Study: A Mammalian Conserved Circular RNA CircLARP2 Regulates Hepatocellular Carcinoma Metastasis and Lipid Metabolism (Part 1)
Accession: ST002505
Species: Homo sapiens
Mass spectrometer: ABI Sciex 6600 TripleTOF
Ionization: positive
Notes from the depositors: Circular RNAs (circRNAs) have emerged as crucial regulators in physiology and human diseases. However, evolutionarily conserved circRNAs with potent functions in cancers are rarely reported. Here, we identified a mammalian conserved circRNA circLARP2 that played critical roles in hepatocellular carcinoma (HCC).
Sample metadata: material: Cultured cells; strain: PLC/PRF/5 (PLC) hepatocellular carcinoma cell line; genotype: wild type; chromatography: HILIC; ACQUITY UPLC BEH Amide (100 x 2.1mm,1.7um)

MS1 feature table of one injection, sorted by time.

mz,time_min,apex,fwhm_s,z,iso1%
286.988,5.53,4.9e3,3,-,-
602.081,5.53,4.6e3,3,-,-
626.038,5.53,4.0e3,4,-,-
380.024,5.53,4.0e3,3,-,-
265.010,5.53,2.6e3,3,-,-
153.989,5.53,2.4e3,3,-,-
444.947,5.53,2.2e3,3,-,-
247.100,5.53,2.1e3,4,-,-
321.985,5.54,1.6e4,3,-,-
256.014,5.54,1.2e4,4,-,-
372.051,5.54,1.2e4,2,-,-
149.992,5.54,8.0e3,4,-,-
216.019,5.54,6.6e3,4,-,-
660.140,5.54,5.8e3,3,-,-
120.100,5.54,5.6e3,13,-,-
520.080,5.54,5.5e3,2,-,-
631.112,5.54,4.8e3,2,-,-
491.053,5.54,4.4e3,3,-,-
409.055,5.54,4.0e3,2,-,-
225.119,5.54,3.6e3,4,-,-
174.011,5.54,3.2e3,4,-,-
361.978,5.54,3.0e3,3,-,-
352.069,5.54,2.9e3,4,-,-
353.068,5.54,2.7e3,3,-,-
261.020,5.54,2.5e3,3,-,-
655.066,5.54,2.4e3,4,-,-
360.962,5.54,2.3e3,3,-,-
164.929,5.54,1.9e3,4,-,-
689.162,5.55,1.3e4,3,-,-
351.011,5.55,9.7e3,3,-,-
549.107,5.55,7.6e3,3,-,-
438.077,5.55,7.3e3,3,-,-
279.972,5.55,4.8e3,3,-,-
97.028,5.55,3.9e3,4,-,-
213.015,5.55,3.5e3,4,-,-
230.124,5.55,2.6e3,7,-,-
123.055,5.55,2.6e3,7,-,-
473.969,5.55,2.3e3,3,-,-
367.038,5.55,2.3e3,6,-,-
272.952,5.55,2.2e3,4,-,-
142.948,5.55,2.1e3,3,-,-
119.009,5.55,2.0e3,4,-,-
152.020,5.57,8.3e3,8,-,-
593.168,5.57,5.4e3,5,-,-
175.118,5.57,2.9e3,4,-,-
302.062,5.57,2.9e3,3,-,-
704.195,5.57,2.8e3,3,-,-
204.120,5.57,2.7e3,6,-,-
203.136,5.57,2.6e3,4,-,-
591.123,5.57,2.4e3,4,-,-
510.128,5.57,2.3e3,2,-,-
773.201,5.57,2.1e3,4,-,-
309.050,5.58,9.1e3,4,-,-
388.045,5.58,5.9e3,5,-,-
410.029,5.58,5.6e3,4,-,-
393.032,5.58,4.7e3,3,-,-
420.078,5.58,3.5e3,4,-,-
303.043,5.58,3.5e3,4,-,-
504.060,5.58,2.9e3,3,-,-
522.122,5.58,2.4e3,7,-,-
546.087,5.58,2.3e3,6,-,-
295.100,5.58,2.1e3,7,-,-
289.097,5.59,1.2e4,6,-,-
667.138,5.59,5.3e3,7,1,18
563.079,5.59,4.1e3,5,-,-
591.231,5.59,3.6e3,5,-,-
716.134,5.59,3.4e3,3,-,-
541.094,5.59,3.0e3,4,1,33
462.097,5.59,2.6e3,5,-,-
351.070,5.60,7.6e3,7,-,-
411.091,5.60,4.3e3,7,1,19
87.056,5.60,3.2e3,4,-,-
744.279,5.60,3.0e3,2,-,-
135.631,5.60,2.7e3,6,-,-
570.251,5.60,2.5e3,4,-,-
869.177,5.60,1.9e3,5,-,-
175.498,5.60,1.8e3,6,-,-
330.089,5.61,1.5e4,3,1,16
158.030,5.61,5.8e3,7,-,-
525.280,5.61,5.8e3,5,-,-
700.313,5.61,5.1e3,5,1,42
1094.345,5.61,4.5e3,3,1,37
504.124,5.61,4.2e3,5,-,-
153.587,5.61,3.6e3,6,-,-
115.049,5.61,3.4e3,7,-,-
717.192,5.61,3.3e3,6,1,42
135.636,5.61,3.2e3,5,-,-
500.117,5.61,3.1e3,5,-,-
894.214,5.61,2.8e3,5,-,-
722.300,5.61,2.7e3,5,-,-
810.226,5.61,2.5e3,4,-,-
361.038,5.61,2.1e3,7,-,-
87.053,5.61,2.0e3,7,-,-
514.090,5.61,1.9e3,3,-,-
678.832,5.61,1.9e3,3,-,-
131.672,5.62,1.1e4,6,1,12
289.100,5.62,1.1e4,7,-,-
957.264,5.62,9.3e3,5,1,32
323.080,5.62,7.7e3,5,-,-
820.191,5.62,4.2e3,5,-,-
